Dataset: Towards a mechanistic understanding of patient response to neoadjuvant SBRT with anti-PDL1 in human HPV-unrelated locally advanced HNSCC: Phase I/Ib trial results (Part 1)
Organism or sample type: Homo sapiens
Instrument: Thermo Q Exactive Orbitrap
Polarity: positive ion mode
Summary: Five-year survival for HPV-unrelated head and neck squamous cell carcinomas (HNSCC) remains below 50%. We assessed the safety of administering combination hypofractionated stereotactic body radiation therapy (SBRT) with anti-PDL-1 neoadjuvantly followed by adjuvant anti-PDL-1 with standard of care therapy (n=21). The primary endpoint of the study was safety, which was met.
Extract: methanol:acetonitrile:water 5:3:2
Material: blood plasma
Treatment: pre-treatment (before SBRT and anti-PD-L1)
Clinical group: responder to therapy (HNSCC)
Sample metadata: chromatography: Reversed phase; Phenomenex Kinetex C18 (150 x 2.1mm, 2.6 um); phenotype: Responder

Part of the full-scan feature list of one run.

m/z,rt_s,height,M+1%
84.045,153,2.7e5,-
783.066,153,1.4e4,-
85.062,153,1.1e4,-
127.062,153,1.1e4,-
178.080,153,9.2e3,-
215.128,153,8.0e3,-
189.077,153,1.1e4,-
241.074,153,9.2e3,-
343.295,153,2.6e4,-
315.093,153,9.6e3,-
132.987,153,8.3e3,-
203.092,153,8.1e3,-
83.040,155,2.3e4,-
281.051,155,1.2e4,-
113.091,155,9.5e3,-
140.036,155,9.1e3,-
116.053,155,7.8e3,-
123.069,155,7.4e3,-
105.043,155,1.4e5,-
86.097,155,4.4e4,-
119.082,155,1.4e4,-
424.363,155,1.4e4,-
512.415,155,1.4e4,-
121.975,155,1.3e4,-
145.097,155,1.3e4,-
171.138,155,9.8e3,-
70.030,155,6.7e3,-
80.949,155,8.2e4,-
217.104,155,2.4e4,-
428.373,155,2.3e4,-
96.922,155,1.5e4,-
135.003,155,1.2e4,-
380.337,155,9.7e3,-
556.441,155,8.9e3,-
100.113,155,8.4e3,-
705.580,155,8.2e3,-
630.192,155,8.0e3,-
675.675,156,4.3e4,47
321.314,156,1.6e4,-
254.248,156,1.6e4,-
795.573,156,1.4e4,-
752.557,156,1.1e4,-
468.389,156,1.1e4,-
142.123,156,7.7e3,-
771.571,157,1.3e4,-
797.585,157,1.0e4,-
595.135,157,1.3e4,-
391.284,157,1.2e4,-
121.051,157,1.1e4,-
154.050,157,1.1e4,-
164.093,157,1.0e4,-
248.059,157,9.9e3,-
125.035,157,9.1e3,-
269.107,157,8.0e3,-
121.059,158,1.2e4,-
103.956,158,1.0e4,-
134.045,158,9.3e3,-
185.092,158,7.4e3,-
238.130,158,1.7e5,-
112.087,158,1.3e5,-
194.140,158,1.6e4,-
124.076,158,1.2e4,-
70.030,158,1.2e4,-
228.232,158,1.2e4,-
196.119,158,1.1e4,-
160.097,158,1.1e4,-
111.056,159,1.3e5,-
156.041,159,1.3e4,-
180.113,159,1.2e4,-
85.053,159,1.0e4,-
181.026,159,1.0e4,-
101.048,159,9.0e3,-
114.079,159,8.9e3,-
70.041,160,8.6e3,-
747.572,160,1.5e4,-
773.587,160,1.4e4,-
544.338,160,1.1e4,-
785.651,160,1.0e4,-
804.550,160,8.7e4,-
781.554,160,6.5e4,-
807.571,160,5.4e4,-
756.552,160,4.3e4,-
184.073,160,4.1e4,-
840.524,160,1.7e4,-
794.565,160,1.6e4,-
173.078,160,1.6e4,-
795.572,160,1.5e4,-
521.343,160,1.3e4,-
189.077,160,9.7e3,-
139.123,161,1.2e4,-
167.081,161,1.1e4,-
192.124,161,1.1e4,-
109.059,161,1.0e4,-
143.045,161,9.0e3,-
151.069,161,8.2e3,-
133.076,161,7.8e3,-
630.192,161,7.6e3,-
123.069,161,7.2e3,-
134.045,161,1.1e4,-
127.074,161,1.1e4,-
